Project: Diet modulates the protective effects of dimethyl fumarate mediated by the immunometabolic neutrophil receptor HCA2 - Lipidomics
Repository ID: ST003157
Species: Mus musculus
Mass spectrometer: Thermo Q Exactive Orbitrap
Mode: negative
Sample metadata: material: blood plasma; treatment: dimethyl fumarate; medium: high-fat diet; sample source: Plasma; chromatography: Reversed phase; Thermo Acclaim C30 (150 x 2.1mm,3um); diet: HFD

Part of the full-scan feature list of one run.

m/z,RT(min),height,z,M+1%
920.601,16.94,7.4e4,-,-
1743.525,16.94,5.6e4,-,-
886.711,16.94,5.6e4,-,-
1489.571,16.94,4.4e4,-,-
646.616,16.97,7.1e5,1,44
709.612,16.97,2.8e5,1,53
1006.678,16.97,1.4e5,1,65
736.648,16.97,7.5e4,-,-
870.661,16.97,5.3e4,-,-
808.521,16.97,4.6e4,-,-
938.690,17.00,6.4e5,1,61
694.637,17.00,5.0e5,1,44
648.631,17.00,3.1e5,1,56
682.593,17.00,2.9e5,-,-
684.610,17.00,1.1e5,-,-
1074.666,17.00,8.3e4,1,59
1058.757,17.00,7.5e4,1,68
730.579,17.00,4.8e4,-,-
760.609,17.00,3.7e4,-,-
1142.655,17.03,5.7e4,-,-
976.739,17.03,5.5e4,1,74
1210.642,17.06,4.9e4,1,61
1278.629,17.06,4.0e4,-,-
780.596,17.08,1.7e5,1,56
998.764,17.08,1.2e5,1,58
1147.783,17.08,9.0e4,1,87
1002.757,17.08,5.2e4,1,79
1066.750,17.08,4.4e4,1,64
832.609,17.08,3.8e4,-,-
692.659,17.11,4.3e4,1,57
834.644,17.13,7.6e4,1,62
668.624,17.15,3.8e5,1,47
622.618,17.15,2.5e5,1,43
658.595,17.15,1.2e5,1,38
685.615,17.15,1.1e5,1,55
810.643,17.15,1.0e5,1,57
660.634,17.15,6.1e4,1,47
706.640,17.18,1.2e5,1,46
836.658,17.18,5.2e4,1,55
844.648,17.18,5.1e4,1,36
696.612,17.18,4.0e4,-,-
723.631,17.18,3.9e4,1,35
772.627,17.21,4.2e4,1,62
914.691,17.27,5.8e5,1,58
1050.666,17.27,7.3e4,1,58
1186.641,17.27,4.9e4,-,-
555.480,17.29,1.7e5,1,42
982.678,17.29,1.2e5,1,59
756.595,17.29,6.2e4,1,61
1118.654,17.29,6.1e4,1,70
863.717,17.29,5.0e4,-,-
777.644,17.29,5.0e4,1,53
1254.627,17.29,3.9e4,1,70
984.747,17.31,3.4e5,1,66
729.639,17.31,2.9e5,1,43
858.712,17.31,9.4e4,-,-
756.675,17.31,7.1e4,1,45
1052.733,17.31,6.9e4,1,68
857.680,17.31,6.1e4,-,-
830.547,17.31,4.6e4,-,-
978.760,17.31,4.1e4,1,65
1120.722,17.31,3.7e4,-,-
1390.600,17.31,3.6e4,1,49
702.620,17.33,4.7e5,1,49
677.554,17.33,4.0e5,1,49
780.637,17.33,5.6e4,1,54
894.662,17.33,5.1e4,1,48
779.540,17.33,4.5e4,1,50
1188.708,17.33,4.0e4,1,57
826.626,17.33,3.8e4,1,55
1010.762,17.36,2.3e5,1,66
724.649,17.36,1.4e5,1,53
794.600,17.36,1.2e5,1,76
796.522,17.36,1.2e5,1,51
748.609,17.36,8.6e4,1,56
762.529,17.36,8.2e4,1,45
694.639,17.36,7.5e4,-,-
762.561,17.36,5.8e4,1,51
1078.749,17.36,5.1e4,1,70
928.799,17.36,4.6e4,1,71
822.642,17.36,4.4e4,1,59
716.541,17.36,3.7e4,1,67
738.665,17.40,7.2e4,1,49
664.628,17.42,5.8e4,1,44
710.634,17.42,3.7e4,-,-
941.700,17.46,1.7e5,1,51
1009.688,17.46,1.0e5,-,-
813.690,17.46,6.2e4,1,53
1028.777,17.46,5.8e4,1,61
1033.753,17.46,4.4e4,1,82
873.712,17.48,6.3e5,1,55
696.655,17.48,6.2e4,1,39
836.659,17.51,6.2e4,1,58
1037.782,17.51,5.5e4,-,-
964.708,17.51,4.3e4,1,64
983.787,17.53,3.8e4,-,-
870.710,17.55,2.4e5,1,54
824.704,17.55,8.2e4,1,55
784.627,17.55,6.0e4,1,53
960.750,17.60,6.6e5,1,66
1028.735,17.60,1.3e5,1,62
812.660,17.60,1.3e5,1,48
1191.788,17.60,1.1e5,1,77
1096.723,17.60,7.4e4,1,65
1164.710,17.60,5.8e4,1,61
1232.696,17.60,4.6e4,1,69
1300.684,17.60,3.8e4,1,62
1123.789,17.63,1.3e5,1,80
678.645,17.63,8.8e4,1,54
1009.755,17.63,6.7e4,-,-
1122.736,17.63,4.3e4,-,-
1190.723,17.63,4.0e4,-,-
986.764,17.66,4.0e5,1,65
745.619,17.66,1.1e5,1,54
900.713,17.66,9.3e4,1,56
1054.748,17.66,7.8e4,1,72
834.645,17.68,1.3e5,1,54
1048.766,17.68,1.2e5,1,63
1060.777,17.68,6.8e4,1,61
498.787,17.68,4.7e4,-,-
512.803,17.68,4.7e4,-,-
648.369,17.68,4.0e4,-,-
1009.804,17.71,7.7e4,1,61
1059.770,17.71,5.8e4,-,-
676.400,17.71,5.3e4,1,50
686.429,17.71,4.7e4,1,44
982.799,17.74,1.0e5,1,71
1149.804,17.74,8.7e4,1,77
626.364,17.74,4.1e4,1,49
786.643,17.76,2.5e5,1,50
682.640,17.76,2.3e5,1,42
636.634,17.76,1.3e5,1,49
652.630,17.76,9.6e4,1,40
672.611,17.76,8.2e4,1,43
699.630,17.76,7.9e4,1,42
854.632,17.76,6.7e4,1,47
720.656,17.76,4.9e4,-,-
936.748,17.83,6.1e4,1,62
1008.815,17.83,3.7e4,-,-
1036.777,17.85,8.6e4,-,-
736.686,17.85,6.9e4,-,-
782.692,17.85,3.7e4,-,-
963.766,17.87,4.7e4,-,-
810.643,17.87,4.4e4,-,-
1035.768,17.87,4.0e4,-,-
680.659,17.90,1.3e5,1,45
904.644,17.90,6.5e4,1,55
1024.767,17.90,4.2e4,1,76
716.636,17.90,3.9e4,-,-
836.656,17.93,2.1e5,1,71
874.693,17.93,1.5e5,1,59
726.665,17.93,1.1e5,1,47
728.558,17.93,9.5e4,1,45
848.680,17.93,4.5e4,-,-
992.696,17.93,4.0e4,1,53
1056.761,17.93,3.9e4,-,-
738.663,17.96,3.6e5,1,48
808.614,17.96,3.2e5,1,60
812.534,17.96,3.2e5,1,51
762.624,17.96,3.2e5,1,48
810.536,17.96,2.9e5,1,55
1334.245,17.96,2.2e5,1,88
1344.274,17.96,2.2e5,1,94
942.813,17.96,2.0e5,1,52
708.652,17.96,1.9e5,1,52
793.554,17.96,1.9e5,1,51
776.543,17.96,1.7e5,1,48
776.575,17.96,1.3e5,1,47
730.556,17.96,1.2e5,1,49
710.668,17.96,1.1e5,-,-
783.526,17.96,1.1e5,1,54
771.664,17.96,8.8e4,1,67
768.903,17.96,6.6e4,-,-
1074.774,17.96,5.3e4,1,56
1086.785,17.96,4.6e4,1,67
1065.810,17.96,4.4e4,-,-
826.860,17.96,4.2e4,-,-
1148.752,17.96,4.0e4,-,-
732.593,17.96,3.7e4,-,-
1068.802,17.96,3.6e4,-,-
1081.764,17.96,3.6e4,-,-
1004.771,17.99,1.5e5,1,74
924.710,17.99,1.4e5,1,71
392.390,17.99,5.7e4,-,-
707.614,18.02,3.8e4,-,-
756.675,18.04,5.0e4,1,54
810.618,18.04,4.3e4,-,-
1072.758,18.04,3.9e4,1,84
884.723,18.06,1.1e5,1,57
887.726,18.06,9.9e4,1,63
974.761,18.06,5.3e4,-,-
1030.787,18.06,5.0e4,1,63
890.690,18.09,1.4e5,1,54
812.658,18.09,1.1e5,1,51
984.695,18.13,4.4e4,1,54
916.707,18.16,2.0e5,1,52
980.776,18.16,5.1e4,1,72
1012.780,18.22,4.4e5,1,61
1148.755,18.22,5.1e4,1,59
1080.766,18.25,8.5e4,1,63
